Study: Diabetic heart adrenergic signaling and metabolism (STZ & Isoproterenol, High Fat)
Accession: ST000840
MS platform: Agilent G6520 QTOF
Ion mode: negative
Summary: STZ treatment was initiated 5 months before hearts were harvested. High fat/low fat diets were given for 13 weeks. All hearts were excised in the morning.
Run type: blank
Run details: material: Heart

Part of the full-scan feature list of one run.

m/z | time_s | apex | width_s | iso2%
116.961 | 1519 | 1.8e3 | 17 | -
172.958 | 1520 | 1.7e4 | 493 | -
311.908 | 1521 | 1.4e3 | 228 | -
173.958 | 1526 | 2.3e3 | 393 | -
116.960 | 1527 | 1.7e3 | 18 | -
312.908 | 1528 | 2.8e3 | 443 | -
155.947 | 1529 | 1.8e3 | 292 | -
154.948 | 1532 | 1.3e4 | 457 | -
194.920 | 1538 | 2.2e3 | 6 | -
274.882 | 1538 | 1.8e3 | 160 | -
337.899 | 1539 | 2.0e3 | 118 | -
116.959 | 1543 | 1.4e3 | 6 | -
397.866 | 1545 | 1.5e3 | 163 | -
116.962 | 1550 | 1.6e3 | 96 | -
314.906 | 1552 | 1.5e3 | 53 | -
257.926 | 1557 | 2.5e3 | 68 | -
440.873 | 1561 | 1.6e3 | 242 | 40
338.896 | 1561 | 1.5e3 | 42 | -
194.907 | 1563 | 2.6e3 | 16 | -
396.866 | 1565 | 4.6e3 | 204 | -
194.935 | 1565 | 1.9e3 | 16 | -
174.956 | 1566 | 2.3e3 | 249 | -
335.903 | 1566 | 1.9e3 | 205 | -
258.922 | 1569 | 9.3e3 | 614 | -
549.953 | 1574 | 1.8e3 | 37 | -
263.006 | 1576 | 4.4e3 | 63 | -
528.973 | 1576 | 1.3e3 | 43 | -
534.810 | 1578 | 1.4e3 | 61 | -
474.844 | 1579 | 2.6e3 | 46 | -
506.992 | 1582 | 6.9e3 | 36 | -
565.943 | 1582 | 1.4e3 | 25 | -
426.023 | 1584 | 3.6e3 | 42 | -
505.990 | 1585 | 4.7e4 | 40 | -
527.971 | 1585 | 8.9e3 | 40 | -
522.986 | 1589 | 1.8e3 | 33 | -
543.957 | 1591 | 2.6e3 | 36 | -
432.264 | 1591 | 1.9e3 | 23 | -
473.285 | 1591 | 1.3e3 | 38 | -
194.912 | 1593 | 3.3e3 | 25 | -
196.905 | 1593 | 1.9e3 | 134 | -
